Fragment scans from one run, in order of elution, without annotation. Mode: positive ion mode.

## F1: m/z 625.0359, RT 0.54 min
M/Z = 289.9426 331.9533 351.9599 393.9703 413.9756 415.9721 455.9875 457.9819 475.9940 477.9893 478.9897 540.0059 541.0090 558.0175 559.0198 622.0289 623.0325
rel. int. = 16 25 16 40 24 20 35 12 41 65 14 159 37 53 14 1000 327

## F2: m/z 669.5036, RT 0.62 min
M/Z = 268.9832 457.9962 475.9753 540.0011 561.9956 582.0101 602.0344 622.0289 623.0330
rel. int. = 53 38 40 139 44 47 95 1000 258

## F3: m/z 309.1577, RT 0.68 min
M/Z = 84.0810 99.0428 112.9873 129.0262 130.0829 151.0364 153.0602 154.0617 164.0487 171.0822 173.0972 180.0855 181.0505 195.1171 202.1045 203.0512 210.0533 214.0645 225.0768 231.0628 232.0693 242.0592 260.0462 260.0699 271.0906 274.0518 275.0916 276.0933
rel. int. = 98 82 59 93 64 62 70 73 64 84 59 60 954 66 94 58 76 96 824 467 141 113 84 158 74 110 1000 229

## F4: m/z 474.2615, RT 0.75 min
M/Z = 123.0439 128.0182 155.0798 165.0566 188.0712 222.1105 223.1182 234.1099 236.1320 457.2305 474.2609
rel. int. = 69 41 54 101 42 1000 105 37 68 85 213

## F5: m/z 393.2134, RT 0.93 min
M/Z = 101.9945 109.0807 149.0216 153.0166 195.0664 223.0634 224.0595 225.0719 267.0690 269.0873 284.0624 287.0454 313.2079 334.0255 353.9563 393.2113
rel. int. = 41 63 57 54 69 231 57 45 46 44 44 61 41 46 48 1000

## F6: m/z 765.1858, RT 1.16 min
M/Z = 303.0489 325.0300 330.0917 331.0965 452.8893 463.1422 464.1422 477.9811 602.0262 677.9652 678.9762 705.9611 765.1845
rel. int. = 102 64 50 124 50 839 153 50 100 87 64 50 1000

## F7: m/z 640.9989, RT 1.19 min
M/Z = 101.0540 201.0236 330.9475 331.9616 339.2211 373.9708 393.9768 455.9922 475.1881 475.9989 493.9982 518.0060 538.0110 542.0071 562.0154 581.9689 582.0156 585.1456 599.9644 601.9456 602.0242 603.0318 622.0051 641.0051
rel. int. = 55 57 53 61 63 53 53 70 53 100 56 115 81 62 74 62 223 66 55 68 1000 212 65 107

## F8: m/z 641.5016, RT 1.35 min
M/Z = 269.9771 337.2067 339.2175 455.9132 455.9881 517.9933 519.9952 538.0083 540.0089 562.0015 582.0056 583.0282 597.9824 599.9530 602.0231 603.0242 603.4529 619.9692 622.0411 637.9739 639.9750
rel. int. = 41 64 69 51 50 60 45 71 53 41 89 36 44 45 1000 253 38 50 39 83 90

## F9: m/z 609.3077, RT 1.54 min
M/Z = 210.0385 303.0504 323.0686 339.2248 609.3109
rel. int. = 38 129 41 37 1000

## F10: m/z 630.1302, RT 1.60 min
M/Z = 120.0832 148.0680 158.9932 161.0137 185.0146 195.0139 201.0034 219.0130 303.0055 303.0463 304.0551 305.0527 324.0273 325.0292 331.0992 334.0793 340.9940 347.0704 359.0197 365.0801 376.9744 377.0189 395.0314 419.0286 476.0759 485.0389 487.0834 503.0456
rel. int. = 49 57 80 53 50 51 50 89 50 546 148 46 87 165 1000 54 105 71 70 58 53 193 70 181 48 112 99 61

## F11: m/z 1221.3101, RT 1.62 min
M/Z = 85.0308 111.0438 209.0484 303.0492 304.0521 305.0547 465.1076 466.1083 611.1569 633.1646 634.1562 691.9245
rel. int. = 12 12 12 1000 124 16 90 35 20 15 11 11

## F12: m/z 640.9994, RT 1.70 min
M/Z = 311.1567 313.2446 329.9652 331.9441 339.1892 371.9700 373.9705 393.9662 501.9335 518.0001 540.0134 541.1108 562.0116 582.0025 602.0246 603.0314 619.9624 637.9689
rel. int. = 42 43 43 65 51 54 44 85 51 83 65 53 136 68 1000 118 64 69

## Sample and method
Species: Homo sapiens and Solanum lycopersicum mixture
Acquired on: maXis
Serum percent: 40
Material: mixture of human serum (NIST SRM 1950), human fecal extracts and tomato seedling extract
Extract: 70/30 methanol/water, SPE Oasis HLB
Dataset: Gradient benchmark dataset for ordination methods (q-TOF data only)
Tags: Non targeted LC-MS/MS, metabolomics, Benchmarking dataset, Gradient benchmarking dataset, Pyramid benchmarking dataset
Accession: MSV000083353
